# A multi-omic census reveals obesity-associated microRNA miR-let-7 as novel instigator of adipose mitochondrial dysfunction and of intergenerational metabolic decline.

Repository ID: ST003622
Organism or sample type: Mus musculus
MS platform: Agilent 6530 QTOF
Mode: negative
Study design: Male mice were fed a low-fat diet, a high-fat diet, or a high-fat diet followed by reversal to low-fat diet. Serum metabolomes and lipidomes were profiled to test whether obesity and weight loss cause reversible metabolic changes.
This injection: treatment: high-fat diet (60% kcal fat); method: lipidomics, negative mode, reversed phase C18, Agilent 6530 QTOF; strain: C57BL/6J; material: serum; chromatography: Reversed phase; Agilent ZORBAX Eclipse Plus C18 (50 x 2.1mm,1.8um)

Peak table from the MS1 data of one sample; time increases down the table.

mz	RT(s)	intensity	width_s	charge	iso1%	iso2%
677.585	450	2.5e3	8	-	-	-
197.049	450	2.2e3	71	-	-	-
101.003	450	1.9e3	7	-	-	-
447.030	450	1.1e3	22	-	-	-
723.566	451	2.4e3	5	-	-	-
840.610	451	2.2e3	9	1	57	-
799.602	451	1.7e3	4	-	-	-
487.303	451	1.2e3	29	-	-	-
707.596	451	3.7e3	6	-	-	-
283.032	451	2.1e3	12	-	-	-
219.006	451	1.3e3	7	-	-	-
697.600	452	1.4e3	6	-	-	-
690.604	452	1.2e3	8	-	-	-
130.944	453	1.5e3	72	-	-	-
606.582	454	3.5e3	7	1	44	-
456.995	454	2.1e3	51	-	-	-
203.026	454	1.5e3	13	-	-	-
964.812	454	1.2e3	7	1	73	-
720.576	454	3.8e3	6	1	47	-
696.616	454	2.4e3	7	-	-	-
253.032	454	1.4e3	7	-	-	-
724.983	454	1.2e3	6	-	-	-
842.689	454	1.2e3	2	-	-	-
754.652	455	3.6e3	6	1	53	-
824.606	455	3.2e3	7	1	61	-
703.602	455	2.8e3	9	-	-	-
784.662	455	2.2e3	9	1	66	40
155.001	455	2.2e3	34	-	-	-
283.030	455	1.6e3	3	-	-	-
587.002	455	1.2e3	30	-	-	-
670.580	456	2.7e3	11	-	-	-
711.630	456	1.1e3	12	-	-	-
113.989	457	1.9e3	218	-	-	-
101.005	457	1.8e3	5	-	-	-
965.998	457	1.4e3	68	-	-	-
520.906	457	1.3e3	33	-	-	-
695.003	457	1.2e3	25	-	-	-
233.028	457	1.6e3	12	-	-	-
842.702	457	1.6e3	6	-	-	-
983.007	457	1.6e3	32	-	-	-
